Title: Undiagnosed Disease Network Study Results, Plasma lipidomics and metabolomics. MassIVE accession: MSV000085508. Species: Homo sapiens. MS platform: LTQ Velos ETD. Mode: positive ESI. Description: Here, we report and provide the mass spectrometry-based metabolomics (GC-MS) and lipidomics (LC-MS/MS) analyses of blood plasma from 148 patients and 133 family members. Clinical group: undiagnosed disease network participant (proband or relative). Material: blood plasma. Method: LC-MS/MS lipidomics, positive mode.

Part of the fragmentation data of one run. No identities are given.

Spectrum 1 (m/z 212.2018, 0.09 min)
100.0223 92
123.1225 82
140.0374 182
141.1554 153
152.1031 169
153.1928 999
154.2039 318
168.1464 52
189.9555 71
194.1576 163

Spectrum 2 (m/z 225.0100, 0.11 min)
109.0886 89
123.1528 130
129.0260 144
140.0963 112
150.0156 125
165.2000 281
167.0173 280
168.0979 216
189.1516 205
207.1773 999

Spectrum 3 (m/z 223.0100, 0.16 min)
109.1353 362
137.1325 148
149.1358 292
163.1999 385
165.0663 570
179.1281 156
187.1308 366
195.1652 121
205.2007 999
206.8982 577

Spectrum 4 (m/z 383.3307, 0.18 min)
295.2741 70
301.1458 145
322.9138 288
325.0653 149
337.0812 75
339.2544 69
342.9788 99
355.2209 157
365.2696 999
366.4540 125

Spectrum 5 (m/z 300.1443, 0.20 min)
168.8656 176
180.1684 138
215.1195 115
240.9544 223
242.2072 146
244.2161 180
246.0254 214
258.8922 238
282.2086 544
283.1599 999

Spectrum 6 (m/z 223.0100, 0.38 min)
111.0921 120
147.0831 229
152.0592 197
165.0424 291
177.1451 439
182.1202 122
187.1420 190
188.0985 121
205.1670 999
207.0915 126

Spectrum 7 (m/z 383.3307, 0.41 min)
157.1436 190
267.1631 134
295.1720 178
301.0747 142
323.9608 123
325.1315 123
338.9444 171
341.1623 162
365.2725 999
366.2646 178

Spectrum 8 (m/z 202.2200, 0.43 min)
116.0864 203
143.0523 38
157.0963 36
161.0021 64
167.1233 50
184.2375 999
185.1836 193

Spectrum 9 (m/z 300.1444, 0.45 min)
168.1753 148
239.0977 67
242.1239 122
254.1500 110
255.2610 85
258.2350 106
272.3323 103
279.8615 140
282.2169 456
283.2735 999

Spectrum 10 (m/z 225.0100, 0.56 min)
123.1030 100
125.1235 70
138.1486 249
165.0965 395
166.0691 399
166.9889 564
179.1888 381
181.0953 107
183.1667 78
207.2491 999

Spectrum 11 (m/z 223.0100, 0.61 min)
111.0839 65
121.1530 217
163.1700 146
165.0621 384
166.1952 189
177.1640 157
181.1363 150
186.9865 127
205.2183 999
207.1675 115

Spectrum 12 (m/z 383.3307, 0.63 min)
106.9684 114
157.0982 101
163.1526 189
298.0897 135
305.2960 98
323.0940 225
324.9570 148
340.8817 135
365.2540 999
366.3157 250

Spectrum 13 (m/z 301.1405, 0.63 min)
128.9531 60
170.1100 12
184.8893 17
204.9396 20
218.8653 34
240.2325 28
259.9875 13
274.7388 14
301.1437 999

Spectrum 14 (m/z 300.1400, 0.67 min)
142.9539 103
192.1571 59
214.9674 60
224.1633 72
244.1632 85
254.2031 81
256.2229 85
259.2042 91
282.2813 316
283.1683 999

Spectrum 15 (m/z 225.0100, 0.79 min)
140.0851 133
151.0491 89
153.0273 173
161.1652 97
182.1912 97
183.1360 125
189.2235 88
193.0985 103
206.1057 122
207.1964 999

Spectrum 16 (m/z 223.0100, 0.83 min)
135.1637 119
152.1125 72
161.1877 47
164.1753 138
165.0866 275
167.2125 83
176.9514 179
195.1682 56
197.0807 63
205.2420 999

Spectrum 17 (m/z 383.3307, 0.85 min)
177.2065 70
247.2006 103
281.2114 72
285.1489 79
298.9517 157
324.8934 107
340.0123 89
347.0674 65
365.2089 999
366.2430 187

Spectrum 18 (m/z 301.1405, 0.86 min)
128.9537 68
140.1622 11
177.7951 11
185.9823 12
204.9402 23
214.8343 11
218.8644 30
240.2316 35
289.6859 12
301.1432 999

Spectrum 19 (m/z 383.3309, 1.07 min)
285.3023 134
301.0568 139
309.2886 153
322.9877 248
324.8022 96
340.8090 120
347.2797 255
356.9303 131
365.3002 999
366.1299 215

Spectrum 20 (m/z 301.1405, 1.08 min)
105.0850 12
109.9510 11
128.9537 64
204.9400 32
210.9088 12
218.8645 20
232.7350 12
240.2318 40
275.3267 11
301.1432 999

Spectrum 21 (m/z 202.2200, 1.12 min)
115.1068 24
142.0850 364
143.1206 39
146.1934 32
160.1443 119
160.9719 101
170.0863 33
184.1602 999
185.1796 341

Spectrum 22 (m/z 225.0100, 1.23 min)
115.1455 228
150.8907 161
165.1312 344
166.0856 196
167.0829 572
179.1327 292
189.2048 334
192.9102 193
207.1421 999
218.7500 161

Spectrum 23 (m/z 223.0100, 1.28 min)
123.1504 46
137.0341 69
138.1125 48
139.1428 48
140.1796 65
145.1380 54
163.0921 185
165.0992 296
205.1276 999
206.1494 127

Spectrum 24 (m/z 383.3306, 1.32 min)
157.1897 125
285.3420 140
298.9776 99
301.0370 139
323.2065 114
324.9468 226
338.9376 116
340.9592 120
365.2370 999
366.2530 183

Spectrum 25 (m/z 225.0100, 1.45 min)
86.9657 149
112.0076 103
153.9157 185
155.1785 133
167.1101 390
179.2315 281
189.2374 543
207.1186 999
208.1977 107
209.2684 216

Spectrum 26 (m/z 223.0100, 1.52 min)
123.0148 80
133.1580 102
135.1806 240
139.1278 110
164.9396 711
177.0787 198
181.1395 245
187.1937 97
204.1425 136
205.1344 999

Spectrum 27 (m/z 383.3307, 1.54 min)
225.2063 85
301.0335 77
322.9776 118
325.0997 249
339.0617 90
355.3661 77
357.1382 176
363.9268 82
365.3490 999
366.3701 275

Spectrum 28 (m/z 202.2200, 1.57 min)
142.1738 291
160.1508 65
161.0373 106
162.1398 70
184.1609 999
185.1559 58

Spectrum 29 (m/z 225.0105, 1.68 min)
104.9871 144
129.0127 134
161.1660 165
165.2167 280
166.9328 522
179.1567 155
182.9878 117
189.1430 234
207.2054 999
208.1390 281

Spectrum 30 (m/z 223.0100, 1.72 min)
113.1270 135
137.0553 309
155.1846 368
165.0331 999
167.0771 368
182.1451 245
191.1260 125
194.8300 193
197.0251 101

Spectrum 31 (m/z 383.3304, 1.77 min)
163.1801 239
257.2084 210
271.2089 148
297.2352 259
313.2898 273
323.1303 295
325.0757 276
339.1612 253
365.1936 999
366.1391 229

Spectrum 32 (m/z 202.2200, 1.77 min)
128.9535 100
142.1591 198
146.1542 6
176.9926 11
184.2055 14
202.2166 999

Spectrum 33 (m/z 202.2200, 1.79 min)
96.0559 25
115.0418 21
142.0516 474
143.0731 125
160.0597 55
161.0244 87
178.0952 23
184.2010 999
185.2148 31

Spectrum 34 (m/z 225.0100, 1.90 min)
103.0515 33
111.0159 52
165.1354 82
167.0726 355
168.0303 167
181.0252 45
182.1085 258
184.0100 44
207.1717 999

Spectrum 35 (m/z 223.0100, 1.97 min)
149.0395 136
163.1063 196
164.9747 469
166.1085 164
178.0403 64
187.1590 76
193.0074 63
195.0916 113
205.2292 999
206.1995 83

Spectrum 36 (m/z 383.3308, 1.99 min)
157.1428 136
185.1782 142
322.9388 268
324.0557 229
324.9628 324
339.1224 166
340.0538 186
357.9765 171
365.3488 999
366.3123 173

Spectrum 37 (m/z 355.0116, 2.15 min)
229.1769 24
239.0750 60
247.1028 146
265.0393 40
292.9922 417
294.9701 504
309.0227 999
311.0317 204
336.9858 634
337.9518 25

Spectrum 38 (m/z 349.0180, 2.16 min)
171.0429 62
187.0015 55
199.0493 81
215.0329 458
233.0074 54
233.0434 276
259.0226 211
261.0382 552
305.0280 999
349.0182 996

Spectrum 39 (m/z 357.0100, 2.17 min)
143.0818 15
247.0929 113
252.9977 21
267.0135 31
295.0091 15
296.9874 184
311.0034 154
313.0186 16
338.9985 18
357.0088 999

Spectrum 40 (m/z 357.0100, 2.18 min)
240.9589 64
247.0543 149
294.9576 388
296.0589 63
296.9343 497
309.9993 82
310.9986 999
312.9599 190
338.0068 127
338.9951 582

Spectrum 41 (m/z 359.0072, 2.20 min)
247.1133 175
295.9162 141
297.0213 498
299.0237 700
311.9266 150
312.9052 968
314.0517 137
340.1331 388
341.0151 999
342.1413 179

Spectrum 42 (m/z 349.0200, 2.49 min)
104.9922 106
191.0903 49
210.1289 52
215.0327 226
233.0431 126
259.0224 100
261.0381 320
266.9744 98
305.0279 723
349.0184 999

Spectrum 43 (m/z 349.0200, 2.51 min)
209.1984 222
210.2025 279
261.0625 169
267.0240 429
281.1767 90
289.1873 61
302.3596 82
305.0678 999
330.2339 91
331.3090 425

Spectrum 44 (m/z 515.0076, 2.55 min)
104.9922 303
186.9955 999
268.9986 484
275.0657 58

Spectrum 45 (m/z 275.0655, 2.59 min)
125.0185 999
143.0906 36
173.0459 29
189.1212 27
217.1698 25
231.2198 25
257.2031 118

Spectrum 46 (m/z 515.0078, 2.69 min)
104.9922 304
186.9955 999
268.9985 491
275.0655 20

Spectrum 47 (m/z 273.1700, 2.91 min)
123.0682 101
133.1106 391
135.1801 69
161.0144 70
165.0839 189
189.0177 81
227.2809 402
245.1183 80
255.2898 999
256.1781 67

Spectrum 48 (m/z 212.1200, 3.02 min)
58.0850 142
72.0909 999
123.0970 233
126.1425 108
140.1349 572
141.1540 590
148.1721 108
152.1703 261
180.1063 281
194.1815 429

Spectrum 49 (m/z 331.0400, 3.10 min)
181.0648 60
199.0755 38
207.0442 120
225.0546 472
243.0650 208
251.0337 107
269.0443 488
271.0239 35
287.0549 999
331.0447 561

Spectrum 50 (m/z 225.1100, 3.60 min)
55.0297 852
81.0378 876
99.0683 272
107.0442 83
109.0854 96
111.1286 38
125.0706 135
153.0209 999
165.1419 41
207.1211 124

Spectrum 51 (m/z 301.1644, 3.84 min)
187.0688 201
209.2355 253
240.2105 359
241.1645 183
255.0385 196
255.9321 316
257.1180 465
273.2671 191
283.1707 999
284.2066 831

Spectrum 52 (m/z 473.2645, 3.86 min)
199.0965 157
387.9333 159
391.8803 234
413.0098 437
415.0553 291
417.1376 871
427.4173 157
429.1858 208
437.3176 999
455.3956 507

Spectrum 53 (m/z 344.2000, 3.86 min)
128.9537 543
145.0279 152
185.0960 999
233.0888 159
250.7418 176
262.9008 218
284.1966 208
285.2083 716
318.8992 651
344.2012 192

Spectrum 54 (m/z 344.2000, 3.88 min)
85.0818 341
241.2632 148
283.0255 160
284.1945 278
285.1679 692
286.2278 251
300.0124 346
312.2218 369
326.2755 454
327.1910 999

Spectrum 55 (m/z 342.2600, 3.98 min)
85.1149 246
132.0972 22
163.1822 21
256.9427 33
283.1717 999
324.1577 42
325.0773 25

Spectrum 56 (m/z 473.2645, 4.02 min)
357.1225 120
361.2301 151
413.2935 159
415.2580 422
417.1706 999
437.2599 527
454.2298 107
455.3149 652
456.1564 107
464.8405 92

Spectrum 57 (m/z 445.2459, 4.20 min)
341.1380 118
363.0458 119
385.2594 132
386.7715 139
400.8363 135
409.2284 354
419.1192 76
427.3163 783
429.1946 999
436.7397 178

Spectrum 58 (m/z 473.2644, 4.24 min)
344.3860 124
357.2221 167
413.1419 202
415.1191 276
417.3060 921
428.9963 161
437.3672 999
444.7879 99
454.5034 137
455.3983 410

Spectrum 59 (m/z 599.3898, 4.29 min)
216.1580 669
298.2289 999
302.2777 313
385.3893 494
416.3194 264
459.3853 69
467.4043 490
499.4236 428
555.0280 64
599.3871 107

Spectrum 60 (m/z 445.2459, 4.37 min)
341.1618 79
363.0449 131
385.2185 128
387.1323 143
391.4118 68
399.4764 124
409.3582 239
427.2921 999
428.2581 158
429.1560 701
